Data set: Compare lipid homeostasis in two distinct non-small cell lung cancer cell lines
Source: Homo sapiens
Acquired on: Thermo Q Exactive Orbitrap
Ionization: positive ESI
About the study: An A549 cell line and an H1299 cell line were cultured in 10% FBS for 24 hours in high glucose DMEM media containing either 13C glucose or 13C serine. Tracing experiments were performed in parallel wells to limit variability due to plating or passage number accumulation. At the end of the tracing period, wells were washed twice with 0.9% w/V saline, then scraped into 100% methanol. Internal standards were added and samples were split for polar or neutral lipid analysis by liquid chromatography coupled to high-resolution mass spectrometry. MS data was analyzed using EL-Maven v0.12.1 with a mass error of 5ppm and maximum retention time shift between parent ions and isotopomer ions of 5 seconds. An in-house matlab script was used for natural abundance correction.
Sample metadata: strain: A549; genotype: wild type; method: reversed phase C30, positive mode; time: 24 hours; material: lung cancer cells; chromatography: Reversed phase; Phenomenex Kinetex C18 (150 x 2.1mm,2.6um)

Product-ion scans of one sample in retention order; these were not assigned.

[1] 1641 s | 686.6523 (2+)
peak_mz      Intensity %
-------------------------
105.0698     84
106.0731     16
117.0697     12
118.0729     5
122.0963     10
131.0853     15
145.1008     5
355.3008     5
356.3015     7
384.3256     30
385.3287     52
386.3412     84
387.3443     100
401.3517     10
402.3556     15
403.3672     13
404.3714     13

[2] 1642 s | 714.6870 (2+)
peak_mz      Intensity %
-------------------------
58.0652      4
105.0697     69
106.0732     6
117.0697     7
122.0960     11
131.0855     7
358.3091     5
384.3265     25
385.3284     16
386.3413     100
387.3422     8
401.3527     5
403.3672     15
414.3725     28
415.3765     33
432.4004     4

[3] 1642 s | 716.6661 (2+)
peak_mz      Intensity %
-------------------------
91.9979      4
105.0698     65
117.0697     8
122.0963     7
131.0856     13
145.1009     5
355.2978     9
358.3096     22
367.2966     5
372.3252     9
384.3255     72
386.3411     100
387.3432     9
388.3482     5
401.3525     24
403.3684     16
667.6082     8

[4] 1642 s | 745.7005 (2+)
peak_mz      Intensity %
-------------------------
60.0558      5
60.0810      12
105.0697     47
106.0730     6
117.0696     15
122.0957     6
131.0856     15
145.1013     6
159.1169     4
187.1480     6
355.2997     13
383.3134     5
384.3255     100
385.3284     24
386.3416     33
387.3444     42
401.3527     58
402.3543     15
403.3661     8
404.3698     12
665.5975     17

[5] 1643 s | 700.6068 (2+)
peak_mz      Intensity %
-------------------------
55.0181      10
60.1875      6
73.0284      7
89.0050      8
90.0707      8
94.1371      8
95.0851      8
100.5411     7
105.0696     100
106.0729     13
117.0697     22
119.0734     8
122.0962     24
131.0854     21
143.0161     24
143.0853     10
145.1011     12
159.1163     10
262.7033     8
356.4825     8
383.3136     21
384.3259     73
385.3297     68
386.3408     71
400.3516     13
401.3581     36
402.3564     12
403.3681     11
417.3476     13
418.3489     14
495.1238     9
664.5840     11
665.8457     9

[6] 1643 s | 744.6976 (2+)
peak_mz      Intensity %
-------------------------
59.0606      10
60.0810      19
105.0698     52
117.0697     8
122.0963     6
131.0853     14
145.1011     5
355.2994     11
382.3101     8
384.3254     68
386.3412     100
399.3349     6
400.3577     6
401.3520     34
403.3674     22
417.3445     4
667.6104     11

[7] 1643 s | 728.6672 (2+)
peak_mz      Intensity %
-------------------------
103.1266     4
105.0696     33
117.0695     11
120.0808     6
131.0856     13
145.1009     5
154.3661     4
173.2123     4
194.6026     4
355.2971     7
361.0390     5
367.2987     5
382.3858     6
383.3873     5
384.3259     100
386.3417     29
401.3524     52
403.3673     5
665.5930     6
674.5732     5

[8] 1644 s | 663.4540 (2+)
peak_mz      Intensity %
-------------------------
57.0700      6
100.1119     34
117.1383     7
327.0754     4
364.3585     12
381.3832     56
383.1408     21
439.2024     52
495.2656     100
551.3280     37
607.3893     9
645.6276     17

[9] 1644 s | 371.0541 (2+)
peak_mz      Intensity %
-------------------------
57.0700      4
71.0856      7
101.0595     11
111.0437     12
116.9678     47
129.0544     19
147.0651     12
195.0359     100
268.9488     7
310.9958     5

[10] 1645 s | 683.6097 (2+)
peak_mz      Intensity %
-------------------------
83.0853      5
95.0855      5
100.1120     58
101.1152     17
105.0698     34
117.0697     15
117.1383     7
122.0965     6
131.0855     21
145.1013     9
201.1635     4
355.2994     12
364.3574     8
365.3589     18
366.3640     13
367.2993     6
381.3830     36
382.3864     79
383.3894     60
384.3255     100
386.3393     5
401.3524     31
647.6347     81

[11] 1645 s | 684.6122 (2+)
peak_mz      Intensity %
-------------------------
83.0854      4
91.0545      5
97.1011      6
100.1120     30
101.1154     13
105.0699     68
106.0731     8
117.0697     26
117.1386     4
118.0495     6
118.0723     5
122.0962     7
131.0853     30
132.0888     4
143.0862     5
145.1010     14
173.1320     4
185.1338     4
187.1472     7
355.2980     11
356.3017     13
364.3565     4
365.3596     11
366.3636     10
381.3835     14
382.3861     40
383.3895     39
384.3250     80
384.3915     15
385.3288     100
386.3390     23
387.3440     6
401.3522     21
402.3568     30
648.6389     49
666.5990     5

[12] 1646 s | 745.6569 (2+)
peak_mz      Intensity %
-------------------------
60.0556      6
60.0809      9
105.0696     38
106.0733     6
117.0699     12
122.0965     6
131.0852     14
145.1007     6
355.2976     13
384.3256     100
385.3295     31
386.3412     35
387.3444     37
401.3521     65
402.3567     15
403.3676     5
404.3705     10
665.5974     21
668.6136     7

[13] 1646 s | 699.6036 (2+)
peak_mz      Intensity %
-------------------------
57.0700      6
71.0853      5
81.0697      6
95.0851      5
105.0003     8
105.0697     90
109.1010     5
117.0696     23
121.1006     6
122.0959     21
131.0856     29
143.0852     11
145.1010     18
157.1008     6
171.1165     6
181.1011     5
187.1480     5
237.1640     4
315.3882     5
353.2834     11
355.2979     15
365.2830     10
382.3094     36
384.3248     100
386.3396     4
399.3358     37
400.3187     16
400.3641     22
401.3531     36
417.3433     20
483.5345     5
601.3422     4
663.5836     7

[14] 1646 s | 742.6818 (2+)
peak_mz      Intensity %
-------------------------
53.9606      6
58.0653      100
60.3787      6
61.9408      6
74.0962      16
74.8429      7
78.7621      6
90.9973      6
100.1120     10
105.0696     55
117.0696     8
131.0853     14
145.1007     10
157.7666     7
164.1481     8
384.3250     82
386.3411     93
401.2086     7
401.3520     43
402.5094     8
403.3683     17
414.3706     12
626.5948     8
667.6097     10

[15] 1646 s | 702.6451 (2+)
peak_mz      Intensity %
-------------------------
105.0698     34
106.0732     5
117.0698     18
118.0730     5
122.0962     6
131.0854     21
132.0888     7
143.0850     4
145.1011     9
159.1167     4
173.1325     4
355.2993     12
356.3018     14
358.3101     12
368.3025     4
384.3255     74
385.3289     100
401.3521     33
402.3555     43
666.5988     11

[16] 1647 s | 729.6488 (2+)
peak_mz      Intensity %
-------------------------
81.0698      5
95.0853      6
105.0699     57
117.0697     26
122.0965     10
131.0856     34
143.0856     6
145.1010     15
159.1161     5
187.1484     9
201.1642     6
355.2998     13
383.3286     11
384.3256     100
385.3289     18
386.3412     39
387.3453     6
401.3524     38
402.3556     9
403.3676     9
412.3567     76
429.3830     32
693.6239     6

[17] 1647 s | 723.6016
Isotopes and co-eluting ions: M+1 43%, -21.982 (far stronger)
peak_mz      Intensity %
-------------------------
59.0494      5
59.0606      3
72.0939      2
98.0050      2
126.0277     2
333.9543     2
495.2674     4
723.6001     100

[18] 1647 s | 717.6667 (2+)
peak_mz      Intensity %
-------------------------
81.0700      5
95.0854      4
105.0698     88
117.0700     13
120.0809     7
122.0964     18
131.0856     21
143.0853     6
145.1008     10
157.1009     6
187.1475     4
201.1639     5
355.2998     18
367.2974     5
372.3259     23
382.3098     22
384.3253     100
385.3283     24
386.3394     23
387.3452     26
399.3358     18
400.3196     18
401.3521     39
402.3536     11
403.3664     6
404.3719     8
417.3462     24
663.5773     11
681.5928     6

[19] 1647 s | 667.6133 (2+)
peak_mz      Intensity %
-------------------------
55.0544      5
83.0855      6
91.9918      4
100.1120     47
101.1155     9
105.0698     79
117.0699     14
117.1385     10
122.0964     7
131.0857     16
145.1010     8
355.2987     7
365.3597     10
366.3680     6
367.3735     8
368.3783     4
381.3833     13
382.3860     25
383.3937     29
384.3257     48
384.4016     31
385.4037     21
386.2907     5
386.3413     100
401.3479     5
403.3648     6
631.6069     4
649.6500     41

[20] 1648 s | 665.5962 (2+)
peak_mz      Intensity %
-------------------------
83.0854      6
100.1119     94
117.1384     23
364.3564     28
366.3723     24
381.3833     100
383.3988     100
384.3247     5
647.6440     74

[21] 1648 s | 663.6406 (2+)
peak_mz      Intensity %
-------------------------
57.0700      8
59.7532      4
83.0854      4
100.1120     42
117.1385     10
327.0773     7
364.3563     15
381.3831     98
383.1400     18
383.3987     6
439.2024     66
484.6041     4
495.2651     100
551.3288     52
584.1146     4
607.3883     13
645.6276     32

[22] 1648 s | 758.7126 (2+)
peak_mz      Intensity %
-------------------------
58.0653      8
74.0964      100
105.0698     23
117.0697     7
122.0963     4
131.0854     9
355.2983     8
384.3255     43
386.3417     11
401.3507     21
414.3721     43
431.3990     12

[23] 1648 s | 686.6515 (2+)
peak_mz      Intensity %
-------------------------
105.0698     85
106.0731     16
117.0697     12
122.0962     7
131.0853     17
132.0887     5
145.1008     6
355.3001     7
356.3013     7
384.3251     34
385.3291     53
386.3411     87
387.3445     100
401.3509     10
402.3545     15
403.3660     12
404.3711     17
668.6127     4

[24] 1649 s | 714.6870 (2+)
peak_mz      Intensity %
-------------------------
58.0652      4
105.0697     67
106.0732     6
117.0699     6
122.0964     7
131.0854     8
358.3099     5
384.3253     16
385.3286     11
386.3410     100
387.3445     7
401.3532     8
402.3557     5
403.3667     16
414.3729     25
415.3764     32
432.4000     5

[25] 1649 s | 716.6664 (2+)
peak_mz      Intensity %
-------------------------
91.9913      5
101.0596     5
105.0698     53
117.0697     9
122.0962     11
131.0854     15
145.1012     5
355.3000     10
358.3102     25
372.3247     7
375.3353     7
384.3256     71
386.3410     100
387.3451     10
388.3480     5
401.3524     30
403.3666     24
667.6108     9

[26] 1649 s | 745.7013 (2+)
peak_mz      Intensity %
-------------------------
59.0606      5
60.0557      5
60.0809      12
81.0699      4
105.0698     42
117.0698     12
122.0964     7
131.0854     15
145.1002     4
355.2990     20
356.3020     4
367.2974     5
384.3257     100
385.3290     26
386.3410     32
387.3453     39
401.3534     64
402.3571     13
403.3669     8
404.3704     10
665.5965     17
668.6136     9

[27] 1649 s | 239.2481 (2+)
peak_mz      Intensity %
-------------------------
50.6388      1
79.7503      1
87.3664      1
89.0599      4
116.9679     4
117.9712     2
130.1590     1
133.0856     1
157.1698     10
165.8443     1
167.9106     1
197.0408     2
197.8374     1
239.2477     100

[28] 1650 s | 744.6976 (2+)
peak_mz      Intensity %
-------------------------
59.0605      10
60.0558      8
60.0810      15
105.0698     49
117.0698     7
122.0963     7
131.0854     13
145.1011     6
355.2994     10
382.3114     6
384.3254     75
386.3412     100
401.3516     33
403.3671     27
667.6102     8

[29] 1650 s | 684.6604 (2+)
peak_mz      Intensity %
-------------------------
100.1121     28
101.1154     10
105.0698     56
106.0730     10
117.0699     24
118.0731     5
122.0965     6
131.0854     28
143.0852     8
145.1010     12
353.2813     4
355.2997     10
356.3011     16
365.3604     8
367.2974     4
381.3835     10
382.3862     29
383.3896     31
384.3251     86
384.3900     15
385.3290     100
386.3413     22
387.3430     9
401.3517     28
402.3557     28
648.6388     45

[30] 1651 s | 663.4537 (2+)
peak_mz      Intensity %
-------------------------
57.0701      5
100.1120     31
117.1386     7
327.0769     5
364.3585     14
381.3835     63
383.1397     18
439.2027     54
495.2658     100
551.3271     41
607.3868     10
645.6285     17

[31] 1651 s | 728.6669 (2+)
peak_mz      Intensity %
-------------------------
105.0699     33
117.0699     11
131.0852     18
143.0863     5
145.1010     4
159.1169     4
348.9379     4
355.2987     11
367.2992     7
381.3815     5
382.3885     4
384.3260     100
386.3416     30
401.3510     42
403.3726     5
644.1417     4

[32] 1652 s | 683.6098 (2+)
peak_mz      Intensity %
-------------------------
83.0854      4
100.1120     54
101.1154     19
105.0698     34
117.0699     17
117.1382     10
122.0962     6
131.0853     27
145.1012     7
201.1645     4
355.2990     14
364.3560     9
365.3596     19
366.3631     11
367.2968     4
381.3834     35
382.3868     87
383.3894     50
384.3253     100
386.3412     5
401.3521     29
647.6353     77

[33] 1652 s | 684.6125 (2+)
peak_mz      Intensity %
-------------------------
95.0852      6
100.1120     22
101.1154     13
105.0699     51
106.0733     9
109.1011     7
117.0697     25
117.1385     7
118.0499     5
118.0729     7
122.0964     5
131.0853     31
132.0889     8
143.0852     8
145.1012     15
201.1638     5
355.2988     12
356.3033     15
365.3607     8
366.3680     6
367.2990     5
368.3044     5
381.3831     12
382.3874     32
383.3911     47
384.3253     89
384.3911     16
385.3291     100
386.3409     16
387.3448     6
401.3528     22
402.3559     33
646.6288     5
648.6386     46
649.4534     4
666.5952     6

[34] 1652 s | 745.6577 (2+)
peak_mz      Intensity %
-------------------------
59.0604      5
60.0559      5
60.0809      8
105.0698     45
117.0699     12
122.0964     6
131.0854     15
355.2994     12
356.3054     4
367.2968     5
384.3255     100
385.3287     29
386.3412     31
387.3450     41
401.3531     49
402.3557     16
403.3684     8
404.3707     8
665.6034     17
668.6122     5

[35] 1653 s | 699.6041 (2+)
peak_mz      Intensity %
-------------------------
57.0701      5
69.0700      4
95.0855      8
105.0003     7
105.0698     83
112.7453     4
117.0696     20
120.0806     6
122.0961     16
131.0858     19
143.0856     7
145.1013     10
155.0848     4
157.1005     5
173.1312     6
185.1337     5
187.1480     5
355.2983     15
365.2851     5
367.2970     5
382.3109     37
384.3261     100
386.3423     5
399.3372     31
400.3167     13
400.3655     22
401.3526     38
417.3435     21
640.5720     4
663.5801     9

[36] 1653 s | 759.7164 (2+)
peak_mz      Intensity %
-------------------------
58.0653      9
59.0606      100
74.0964      84
75.1000      7
105.0699     17
106.0732     5
121.1022     4
122.0966     4
123.0994     5
131.0857     9
183.5216     5
252.9717     5
384.3249     18
385.3298     21
387.3426     8
401.3526     12
402.3542     13
405.4350     5
414.3720     16
415.3777     27
432.4060     7
436.0665     5
782.7464     5

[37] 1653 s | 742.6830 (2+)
peak_mz      Intensity %
-------------------------
51.7322      6
52.5220      6
55.2143      7
58.0653      90
59.0605      8
74.0963      22
99.7464      7
105.0696     46
117.0695     7
122.0967     9
131.0855     17
131.4975     8
132.0877     7
141.9848     8
149.2360     7
270.6434     8
350.8542     8
384.3251     69
386.3420     100
401.3523     43
403.3658     25
414.3741     15
488.2669     9

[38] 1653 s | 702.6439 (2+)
peak_mz      Intensity %
-------------------------
105.0697     34
106.0729     6
117.0697     19
118.0731     4
122.0964     5
131.0853     22
132.0888     7
145.1012     11
201.1638     4
355.2983     11
356.3024     13
358.3101     10
367.2978     4
368.3033     4
384.3253     79
385.3287     100
401.3520     36
402.3553     52
666.6005     13

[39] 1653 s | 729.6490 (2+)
peak_mz      Intensity %
-------------------------
91.9916      5
105.0697     59
117.0696     24
122.0962     8
131.0854     30
145.1009     12
173.1320     5
187.1479     7
201.1639     5
215.1795     4
355.2996     17
367.2988     7
383.3295     10
384.2756     6
384.3251     100
385.3296     21
386.3406     35
387.3441     9
401.3027     4
401.3526     47
402.3546     5
403.3667     7
412.3565     64
429.3828     37
666.6036     5
693.6188     6

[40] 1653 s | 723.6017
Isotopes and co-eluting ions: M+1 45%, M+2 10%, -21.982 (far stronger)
peak_mz      Intensity %
-------------------------
59.0493      4
59.0604      3
70.9447      2
91.9923      3
186.9627     3
357.0048     2
482.8338     3
656.3732     3
697.2059     3
723.5998     100
